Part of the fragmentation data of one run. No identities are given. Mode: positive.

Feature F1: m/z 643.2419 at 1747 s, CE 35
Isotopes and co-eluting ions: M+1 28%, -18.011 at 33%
625.165 (7)
599.149 (45)
582.967 (15)
557.073 (21)
553.018 (4)
523.162 (6)
481.068 (25)
466.883 (4)
463.012 (8)
449.255 (8)
437.295 (19)
395.142 (26)
379.223 (12)
377.188 (100)

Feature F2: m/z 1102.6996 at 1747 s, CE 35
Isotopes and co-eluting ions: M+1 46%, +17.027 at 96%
1084.638 (39)
1083.854 (16)
1044.483 (27)
971.491 (11)
893.429 (10)
892.453 (7)
666.389 (100)
665.346 (82)
648.285 (19)
647.357 (25)
607.174 (12)
486.239 (24)
485.265 (24)
339.112 (9)

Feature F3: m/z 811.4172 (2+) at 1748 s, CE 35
1221.606 (6)
1165.550 (10)
1164.525 (15)
1065.460 (7)
801.634 (6)
793.244 (7)
788.545 (12)
787.815 (11)
737.482 (19)
736.575 (100)
722.649 (11)
680.603 (34)
679.802 (28)
666.082 (12)

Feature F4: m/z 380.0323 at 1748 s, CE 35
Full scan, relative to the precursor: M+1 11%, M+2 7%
311.904 (100)

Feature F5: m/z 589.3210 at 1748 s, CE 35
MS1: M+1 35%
577.203 (30)
575.029 (98)
573.821 (21)
572.988 (53)
571.152 (100)
570.538 (21)
558.364 (29)
545.167 (35)
542.894 (31)
503.189 (41)
500.024 (20)
499.323 (34)
352.995 (32)
341.180 (24)

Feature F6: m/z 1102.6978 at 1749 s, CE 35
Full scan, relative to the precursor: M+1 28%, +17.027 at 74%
1084.794 (43)
1084.025 (14)
1044.418 (22)
971.564 (10)
892.569 (12)
666.379 (100)
665.252 (87)
648.361 (28)
647.198 (23)
608.315 (10)
607.259 (8)
486.262 (19)
485.366 (17)
339.257 (7)

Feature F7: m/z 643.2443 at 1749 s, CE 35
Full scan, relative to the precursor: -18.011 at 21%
625.334 (15)
624.383 (7)
599.165 (41)
598.397 (7)
582.969 (21)
557.222 (23)
481.139 (23)
463.136 (9)
449.168 (11)
437.202 (25)
436.346 (7)
395.248 (27)
379.204 (12)
377.139 (100)

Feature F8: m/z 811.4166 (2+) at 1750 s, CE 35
1165.603 (9)
1164.549 (15)
1065.489 (8)
793.252 (6)
788.518 (11)
787.812 (7)
737.480 (20)
736.582 (100)
723.065 (10)
722.367 (8)
680.509 (27)
679.798 (28)
666.479 (6)
665.806 (8)

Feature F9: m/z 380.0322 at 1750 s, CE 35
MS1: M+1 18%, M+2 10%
311.924 (100)

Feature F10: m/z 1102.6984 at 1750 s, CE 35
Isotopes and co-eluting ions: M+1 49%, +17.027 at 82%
1084.635 (44)
1083.652 (9)
1044.485 (21)
893.431 (12)
892.483 (15)
666.292 (100)
665.316 (69)
648.330 (22)
647.359 (25)
536.215 (7)
487.280 (8)
486.221 (15)
485.301 (22)
339.190 (8)

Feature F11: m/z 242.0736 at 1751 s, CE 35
229.157 (24)
226.905 (19)
221.763 (40)
219.013 (56)
214.173 (100)
206.057 (66)
204.074 (90)
201.065 (63)
196.121 (43)
187.157 (23)
182.883 (21)
168.096 (46)
139.003 (36)
125.020 (20)

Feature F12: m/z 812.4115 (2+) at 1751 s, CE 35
1223.577 (7)
1166.565 (14)
1165.566 (11)
802.679 (10)
794.180 (11)
788.927 (26)
738.478 (7)
737.507 (100)
736.788 (35)
723.533 (12)
681.539 (14)
680.730 (46)
679.935 (13)
667.025 (12)

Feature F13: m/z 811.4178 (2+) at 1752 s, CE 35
1222.607 (5)
1221.541 (8)
1165.609 (9)
1164.598 (19)
1065.489 (7)
801.759 (7)
793.250 (9)
788.074 (21)
737.489 (18)
736.598 (100)
722.632 (13)
680.505 (32)
679.799 (26)
666.039 (12)

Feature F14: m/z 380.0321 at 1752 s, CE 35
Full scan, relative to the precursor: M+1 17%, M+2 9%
311.918 (100)
310.149 (2)

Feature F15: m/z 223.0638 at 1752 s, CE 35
208.981 (6)
207.028 (100)

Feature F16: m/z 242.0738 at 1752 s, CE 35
224.257 (22)
221.817 (19)
220.916 (7)
214.191 (27)
210.229 (15)
204.010 (25)
202.024 (7)
201.103 (100)
198.034 (18)
195.919 (11)
187.085 (18)
178.045 (14)
171.961 (8)
168.119 (33)

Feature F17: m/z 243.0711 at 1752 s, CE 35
234.254 (23)
226.268 (8)
225.060 (100)
222.013 (13)
215.259 (15)
213.180 (9)
210.896 (12)
202.957 (16)
201.935 (48)
200.181 (17)
199.021 (19)
197.116 (31)
188.833 (8)
173.112 (7)

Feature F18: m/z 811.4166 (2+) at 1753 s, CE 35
1221.525 (8)
1165.552 (10)
1164.579 (16)
801.894 (6)
793.208 (7)
789.053 (8)
788.137 (18)
737.529 (23)
736.588 (100)
722.568 (12)
681.052 (7)
680.100 (55)
666.489 (8)
665.857 (10)

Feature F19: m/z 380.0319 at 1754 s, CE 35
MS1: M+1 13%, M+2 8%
311.961 (100)
311.168 (15)
310.070 (3)

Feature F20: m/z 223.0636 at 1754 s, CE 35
208.993 (8)
207.016 (100)

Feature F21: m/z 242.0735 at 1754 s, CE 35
240.122 (28)
226.157 (21)
224.176 (100)
222.061 (18)
207.045 (24)
206.144 (13)
204.095 (33)
200.932 (50)
199.088 (69)
196.074 (13)
189.216 (29)
188.122 (14)
183.138 (24)
149.039 (20)

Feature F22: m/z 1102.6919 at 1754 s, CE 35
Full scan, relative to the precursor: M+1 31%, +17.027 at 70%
1084.673 (48)
1083.681 (16)
1044.436 (24)
1043.657 (11)
893.409 (11)
892.432 (9)
666.252 (87)
665.255 (100)
648.345 (25)
647.284 (27)
608.285 (9)
486.338 (22)
485.281 (26)
339.209 (12)

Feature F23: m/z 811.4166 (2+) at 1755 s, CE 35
1221.520 (11)
1165.541 (15)
1164.573 (27)
1065.547 (14)
994.479 (7)
801.680 (12)
793.145 (11)
788.149 (27)
736.994 (93)
736.315 (100)
722.623 (18)
681.035 (15)
680.081 (80)
666.030 (20)

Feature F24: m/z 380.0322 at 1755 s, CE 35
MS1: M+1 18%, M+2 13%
339.177 (2)
311.958 (100)
311.212 (14)

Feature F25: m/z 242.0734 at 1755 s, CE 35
227.905 (22)
225.958 (26)
225.134 (59)
223.744 (53)
223.128 (61)
206.110 (57)
200.866 (100)
198.109 (50)
185.105 (28)
181.175 (21)
178.033 (35)
169.047 (58)
144.139 (22)
130.054 (44)

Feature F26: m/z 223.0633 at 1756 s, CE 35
209.028 (7)
207.069 (100)

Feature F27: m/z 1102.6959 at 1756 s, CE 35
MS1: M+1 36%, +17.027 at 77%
1084.540 (36)
1083.620 (15)
1044.458 (28)
1043.381 (9)
971.479 (7)
892.391 (14)
666.238 (83)
665.228 (100)
648.428 (23)
647.319 (23)
608.185 (11)
607.113 (10)
486.194 (22)
485.144 (20)

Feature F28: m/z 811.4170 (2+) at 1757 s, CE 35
1221.579 (5)
1165.572 (10)
1164.566 (15)
1065.486 (8)
801.744 (8)
793.235 (6)
788.121 (17)
737.492 (19)
736.599 (100)
722.671 (12)
681.015 (9)
680.100 (44)
666.557 (7)
665.770 (7)

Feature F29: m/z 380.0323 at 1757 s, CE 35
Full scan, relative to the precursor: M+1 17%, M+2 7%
311.960 (100)
311.264 (8)

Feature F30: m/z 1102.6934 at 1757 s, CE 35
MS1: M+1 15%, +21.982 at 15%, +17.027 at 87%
1084.572 (32)
1083.517 (8)
1044.348 (23)
893.444 (7)
892.520 (8)
746.381 (6)
666.388 (100)
665.267 (73)
648.360 (25)
647.333 (16)
608.283 (9)
486.305 (12)
485.297 (17)
339.258 (8)

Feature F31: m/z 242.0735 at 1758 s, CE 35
235.027 (25)
229.151 (12)
224.771 (20)
223.941 (100)
214.273 (13)
208.951 (15)
206.051 (8)
204.025 (30)
200.915 (71)
200.141 (36)
199.114 (36)
150.113 (18)
144.084 (14)
101.918 (18)

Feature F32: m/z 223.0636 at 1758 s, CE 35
209.019 (7)
207.053 (100)

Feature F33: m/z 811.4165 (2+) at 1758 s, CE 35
1165.575 (9)
1164.544 (16)
1065.525 (7)
801.675 (7)
793.232 (8)
788.496 (14)
787.844 (10)
737.475 (18)
736.603 (100)
722.697 (11)
681.078 (7)
680.096 (49)
666.574 (8)
665.792 (7)

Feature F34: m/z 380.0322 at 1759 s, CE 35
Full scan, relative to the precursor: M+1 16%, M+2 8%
311.980 (100)
311.161 (9)

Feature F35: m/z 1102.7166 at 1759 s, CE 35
1084.611 (41)
1083.876 (9)
1044.567 (33)
1043.627 (9)
893.421 (8)
892.270 (17)
666.385 (94)
665.262 (100)
648.304 (24)
647.266 (35)
607.256 (10)
504.182 (10)
486.322 (23)
485.292 (19)

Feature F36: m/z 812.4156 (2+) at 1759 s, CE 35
1222.592 (5)
1166.609 (15)
1165.585 (11)
1164.612 (7)
802.669 (9)
794.592 (9)
789.025 (24)
737.511 (100)
736.759 (36)
728.545 (5)
723.402 (16)
681.024 (45)
680.213 (21)
666.735 (10)

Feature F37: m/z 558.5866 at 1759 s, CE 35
547.032 (23)
546.358 (7)
543.842 (4)
541.223 (3)
538.058 (3)
537.237 (3)
509.492 (9)
503.426 (19)
497.951 (2)
471.679 (100)
465.851 (15)
462.441 (79)
461.771 (5)
456.484 (14)

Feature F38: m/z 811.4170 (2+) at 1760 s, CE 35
1221.681 (6)
1165.578 (11)
1164.522 (17)
1065.474 (7)
793.561 (8)
789.077 (7)
788.046 (16)
737.487 (19)
736.564 (100)
722.394 (7)
680.986 (10)
680.076 (44)
666.520 (8)
665.781 (8)

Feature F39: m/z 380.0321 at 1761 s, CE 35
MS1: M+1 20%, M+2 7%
311.912 (100)

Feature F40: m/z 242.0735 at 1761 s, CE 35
240.018 (10)
224.093 (100)
214.068 (18)
212.048 (17)
210.054 (10)
206.816 (27)
206.011 (24)
204.034 (23)
200.988 (59)
199.019 (21)
198.082 (44)
170.206 (21)
165.910 (10)
154.042 (10)

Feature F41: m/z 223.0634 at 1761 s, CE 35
208.992 (8)
207.065 (100)

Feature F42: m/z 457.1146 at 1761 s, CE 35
439.006 (8)
413.080 (54)
397.026 (38)
371.221 (8)
367.021 (13)
320.986 (100)
320.304 (9)
290.777 (7)
276.961 (6)
260.864 (61)
242.990 (14)
230.955 (6)
216.967 (9)
175.028 (9)

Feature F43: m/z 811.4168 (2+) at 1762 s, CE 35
1221.564 (11)
1165.507 (15)
1164.561 (25)
1065.496 (10)
801.723 (12)
793.601 (14)
788.863 (8)
788.126 (28)
737.073 (100)
736.273 (83)
722.687 (23)
680.514 (44)
679.810 (36)
666.055 (22)

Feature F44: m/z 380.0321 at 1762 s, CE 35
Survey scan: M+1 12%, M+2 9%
311.907 (100)

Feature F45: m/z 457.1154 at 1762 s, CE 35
413.142 (47)
412.289 (8)
396.938 (35)
371.081 (10)
367.044 (15)
320.962 (100)
302.902 (5)
290.805 (6)
276.933 (5)
260.860 (59)
243.041 (14)
230.905 (8)
216.945 (7)
174.996 (10)

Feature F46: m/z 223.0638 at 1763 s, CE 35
208.943 (7)
207.057 (100)

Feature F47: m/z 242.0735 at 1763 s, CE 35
230.949 (21)
224.108 (46)
221.894 (31)
214.199 (35)
204.053 (25)
201.194 (17)
198.083 (100)
195.870 (16)
177.025 (28)
171.219 (13)
159.981 (16)
137.881 (11)
115.975 (14)
97.083 (18)

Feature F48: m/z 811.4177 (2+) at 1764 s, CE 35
1221.551 (12)
1165.572 (15)
1164.577 (27)
1065.505 (13)
793.618 (10)
788.635 (15)
787.961 (20)
737.543 (27)
736.930 (84)
736.296 (100)
722.620 (21)
680.579 (44)
679.854 (48)
666.087 (23)

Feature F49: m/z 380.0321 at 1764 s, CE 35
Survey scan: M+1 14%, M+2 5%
312.000 (100)
311.209 (23)
310.076 (5)

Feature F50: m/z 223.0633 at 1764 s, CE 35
208.947 (7)
207.061 (100)

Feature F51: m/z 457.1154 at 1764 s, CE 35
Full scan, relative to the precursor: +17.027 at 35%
441.095 (8)
440.231 (6)
439.078 (8)
413.181 (42)
410.891 (10)
397.039 (32)
371.239 (9)
367.062 (12)
320.963 (100)
290.768 (6)
260.881 (54)
243.060 (11)
218.999 (6)
175.052 (10)

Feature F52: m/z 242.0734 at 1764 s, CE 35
233.033 (32)
223.765 (78)
222.961 (32)
220.971 (100)
219.036 (84)
214.164 (45)
205.950 (45)
204.117 (65)
201.209 (76)
197.232 (43)
196.131 (64)
185.071 (41)
170.959 (29)
168.082 (20)

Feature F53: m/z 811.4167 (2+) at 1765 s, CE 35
1221.592 (10)
1165.535 (17)
1164.542 (30)
1065.495 (10)
793.367 (11)
788.596 (21)
787.923 (16)
737.614 (28)
736.918 (83)
736.317 (100)
722.651 (20)
680.523 (49)
679.774 (39)
666.059 (20)

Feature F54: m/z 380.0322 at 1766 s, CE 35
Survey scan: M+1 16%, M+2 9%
311.838 (100)
310.095 (2)

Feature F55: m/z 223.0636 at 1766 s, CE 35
208.964 (7)
207.071 (100)

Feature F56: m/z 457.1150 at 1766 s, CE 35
442.006 (6)
441.137 (15)
439.135 (18)
413.027 (65)
411.016 (9)
396.875 (33)
371.090 (12)
366.939 (17)
320.974 (100)
290.899 (8)
260.886 (58)
243.036 (14)
217.014 (10)
174.910 (8)

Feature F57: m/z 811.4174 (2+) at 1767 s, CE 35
1221.581 (12)
1165.529 (22)
1164.566 (34)
1065.498 (15)
793.187 (14)
789.013 (11)
788.112 (40)
737.547 (31)
736.918 (95)
736.314 (100)
722.663 (23)
680.658 (54)
679.879 (56)
666.070 (24)

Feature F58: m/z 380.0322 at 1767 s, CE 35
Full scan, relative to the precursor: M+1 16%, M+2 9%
311.881 (100)

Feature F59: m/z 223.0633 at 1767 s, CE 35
208.992 (8)
207.079 (100)

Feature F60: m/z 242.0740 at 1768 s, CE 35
230.843 (30)
224.204 (100)
221.064 (34)
219.073 (23)
214.054 (82)
212.893 (30)
212.067 (55)
206.048 (26)
204.051 (67)
201.072 (53)
199.939 (24)
178.098 (38)
160.186 (28)
87.979 (50)

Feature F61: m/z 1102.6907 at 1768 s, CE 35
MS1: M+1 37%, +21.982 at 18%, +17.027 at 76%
1084.649 (29)
1083.531 (11)
1044.530 (16)
1043.891 (10)
892.259 (15)
666.293 (73)
665.279 (100)
648.303 (24)
647.245 (35)
608.279 (8)
607.455 (8)
486.221 (19)
485.297 (17)
339.200 (7)

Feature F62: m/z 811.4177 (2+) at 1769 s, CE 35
1221.573 (7)
1165.646 (10)
1164.598 (18)
1065.503 (7)
793.155 (6)
788.976 (4)
788.087 (17)
737.528 (14)
736.607 (100)
728.008 (5)
722.596 (10)
680.545 (26)
679.854 (27)
666.098 (12)

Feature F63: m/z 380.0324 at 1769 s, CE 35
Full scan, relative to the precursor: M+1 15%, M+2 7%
311.911 (100)

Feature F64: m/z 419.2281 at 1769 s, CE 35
407.887 (95)
406.667 (30)
403.749 (18)
396.090 (100)
382.312 (47)
378.222 (17)
373.785 (30)
367.770 (21)
317.128 (12)
289.011 (16)
288.179 (38)
283.769 (17)
271.023 (13)
127.054 (19)

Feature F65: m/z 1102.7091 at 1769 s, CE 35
1084.664 (32)
1083.982 (17)
1044.316 (33)
971.495 (7)
893.414 (7)
892.419 (12)
666.347 (100)
665.304 (83)
648.249 (28)
647.281 (20)
608.369 (6)
607.424 (10)
486.427 (17)
485.327 (17)

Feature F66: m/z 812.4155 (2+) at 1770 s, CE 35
1166.631 (18)
1165.668 (14)
1164.727 (8)
802.691 (13)
794.341 (18)
789.554 (10)
788.885 (24)
738.490 (9)
737.589 (100)
736.895 (60)
723.416 (12)
681.046 (59)
680.252 (25)
666.609 (16)

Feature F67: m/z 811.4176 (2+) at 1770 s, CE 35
1222.569 (8)
1221.585 (11)
1165.534 (15)
1164.539 (27)
1065.495 (10)
801.852 (12)
793.291 (11)
788.123 (28)
737.045 (100)
736.277 (83)
722.588 (18)
680.980 (16)
680.133 (67)
666.104 (21)

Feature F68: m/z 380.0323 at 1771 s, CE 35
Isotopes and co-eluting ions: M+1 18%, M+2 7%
312.023 (100)
311.291 (15)
310.120 (3)

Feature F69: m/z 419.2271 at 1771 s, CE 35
407.800 (65)
406.729 (13)
404.077 (10)
403.224 (12)
400.953 (29)
396.004 (94)
391.686 (17)
382.442 (21)
378.218 (100)
373.894 (23)
373.080 (10)
317.060 (14)
287.931 (17)
270.980 (12)

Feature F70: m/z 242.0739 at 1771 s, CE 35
233.862 (27)
233.243 (15)
224.178 (35)
221.272 (15)
218.952 (15)
214.117 (21)
206.145 (36)
205.172 (18)
204.029 (59)
200.991 (100)
197.980 (41)
193.971 (22)
140.056 (31)
102.037 (20)

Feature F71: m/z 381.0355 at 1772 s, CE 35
340.143 (2)
312.963 (100)
311.979 (34)

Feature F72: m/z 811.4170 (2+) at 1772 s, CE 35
1222.643 (8)
1221.575 (12)
1165.551 (15)
1164.525 (26)
1065.508 (11)
801.677 (12)
793.209 (13)
788.058 (30)
737.038 (91)
736.357 (100)
722.601 (21)
681.080 (13)
680.116 (93)
666.076 (21)

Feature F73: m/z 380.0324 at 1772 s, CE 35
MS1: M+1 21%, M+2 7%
311.898 (100)

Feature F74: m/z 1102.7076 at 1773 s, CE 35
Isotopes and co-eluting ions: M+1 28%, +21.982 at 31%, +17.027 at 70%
1084.699 (41)
1083.763 (17)
1044.413 (26)
893.363 (7)
892.412 (14)
666.339 (89)
665.283 (100)
648.344 (25)
647.275 (25)
608.444 (8)
607.332 (12)
486.381 (16)
485.323 (20)
339.293 (10)

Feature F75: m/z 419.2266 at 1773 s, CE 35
411.129 (18)
410.310 (25)
407.890 (84)
406.918 (52)
403.872 (16)
401.150 (21)
395.932 (80)
381.882 (16)
379.336 (9)
378.230 (100)
350.281 (19)
287.917 (40)
283.783 (11)
255.058 (10)

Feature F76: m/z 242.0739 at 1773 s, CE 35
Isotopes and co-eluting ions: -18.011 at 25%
225.081 (17)
224.265 (100)
222.914 (13)
220.793 (16)
219.067 (14)
206.176 (16)
204.126 (17)
200.906 (29)
200.081 (11)
197.908 (38)
189.000 (16)
148.149 (24)
139.823 (17)
97.022 (12)

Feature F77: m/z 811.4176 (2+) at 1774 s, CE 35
1221.630 (6)
1165.575 (9)
1164.571 (16)
1065.551 (9)
801.622 (6)
793.204 (6)
789.126 (6)
788.131 (19)
737.479 (20)
736.567 (100)
722.678 (14)
680.514 (27)
679.893 (28)
666.046 (12)

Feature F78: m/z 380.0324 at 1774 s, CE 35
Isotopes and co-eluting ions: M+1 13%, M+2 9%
311.960 (100)
311.293 (10)

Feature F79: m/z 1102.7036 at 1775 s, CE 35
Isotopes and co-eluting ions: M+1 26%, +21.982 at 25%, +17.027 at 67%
1084.549 (44)
1083.430 (8)
1044.416 (32)
893.271 (6)
892.272 (8)
666.354 (100)
665.226 (73)
648.385 (29)
647.297 (18)
607.318 (8)
487.378 (9)
486.208 (15)
485.219 (17)
339.239 (6)

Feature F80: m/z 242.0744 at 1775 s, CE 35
233.162 (14)
225.177 (12)
224.226 (100)
223.053 (11)
221.840 (27)
215.798 (14)
206.094 (23)
204.118 (55)
201.009 (63)
199.946 (9)
196.146 (14)
178.988 (7)
176.110 (10)
172.070 (17)

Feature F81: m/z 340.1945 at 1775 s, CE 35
324.974 (7)
219.196 (100)

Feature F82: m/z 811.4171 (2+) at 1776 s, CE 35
1222.632 (4)
1221.578 (8)
1165.598 (10)
1164.509 (17)
1065.458 (6)
801.683 (7)
793.216 (8)
788.112 (18)
737.497 (19)
736.588 (100)
722.650 (14)
681.042 (9)
680.145 (48)
666.030 (13)

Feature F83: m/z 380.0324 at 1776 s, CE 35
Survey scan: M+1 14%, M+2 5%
311.991 (100)
311.266 (20)
310.135 (4)

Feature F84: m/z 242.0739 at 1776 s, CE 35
233.076 (22)
230.978 (18)
225.107 (19)
219.868 (30)
219.072 (26)
212.923 (21)
212.147 (17)
206.227 (31)
204.146 (49)
200.968 (100)
200.108 (16)
199.163 (26)
198.053 (74)
88.124 (17)

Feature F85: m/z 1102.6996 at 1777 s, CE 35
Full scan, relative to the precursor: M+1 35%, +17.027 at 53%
1084.599 (52)
1083.733 (11)
1044.541 (20)
1043.760 (10)
892.440 (14)
891.425 (12)
666.312 (86)
665.318 (100)
648.336 (39)
647.307 (29)
607.408 (9)
486.309 (21)
485.328 (18)
339.205 (9)

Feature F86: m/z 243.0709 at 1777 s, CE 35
234.837 (34)
225.103 (59)
222.233 (14)
219.810 (10)
216.077 (9)
202.006 (71)
199.069 (100)
196.890 (9)
189.219 (9)
183.091 (17)
174.844 (7)
172.166 (5)
157.110 (7)
147.008 (6)

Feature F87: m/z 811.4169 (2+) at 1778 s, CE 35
1221.545 (7)
1165.618 (11)
1164.561 (15)
1065.505 (8)
802.048 (5)
793.222 (7)
788.123 (17)
737.491 (18)
736.596 (100)
722.630 (12)
680.933 (11)
680.043 (46)
666.537 (8)
665.793 (6)

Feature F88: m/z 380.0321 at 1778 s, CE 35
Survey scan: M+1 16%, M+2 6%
311.875 (100)

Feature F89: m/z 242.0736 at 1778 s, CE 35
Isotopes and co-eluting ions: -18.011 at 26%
233.261 (18)
224.271 (21)
214.200 (47)
211.221 (39)
206.861 (16)
204.017 (42)
184.086 (22)
178.140 (61)
177.108 (18)
168.076 (100)
157.165 (60)
156.113 (25)
130.875 (29)
84.026 (17)

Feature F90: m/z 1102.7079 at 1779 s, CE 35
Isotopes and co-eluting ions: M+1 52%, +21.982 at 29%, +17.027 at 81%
1084.585 (42)
1083.713 (16)
1044.458 (20)
1043.498 (7)
893.271 (11)
892.349 (10)
666.361 (100)
665.242 (93)
648.296 (20)
647.304 (29)
607.255 (10)
486.338 (20)
485.290 (22)
339.126 (9)

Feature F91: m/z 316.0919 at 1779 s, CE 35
300.116 (47)
299.233 (34)
298.245 (100)
292.770 (56)
289.013 (28)
288.108 (53)
285.344 (34)
274.903 (50)
273.197 (54)
270.958 (22)
270.127 (91)
261.144 (57)
260.282 (49)
257.047 (20)

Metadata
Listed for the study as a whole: Allium tuberosum, Allium fistulosum x Allium tuberosum, Allium fistulosum, blank sample
Instrument: LTQ-FT (Thermo Fisher Scientific)
Sample: organism: Allium tuberosum; tissue: leaf; cultivar: Kinumidori
Title: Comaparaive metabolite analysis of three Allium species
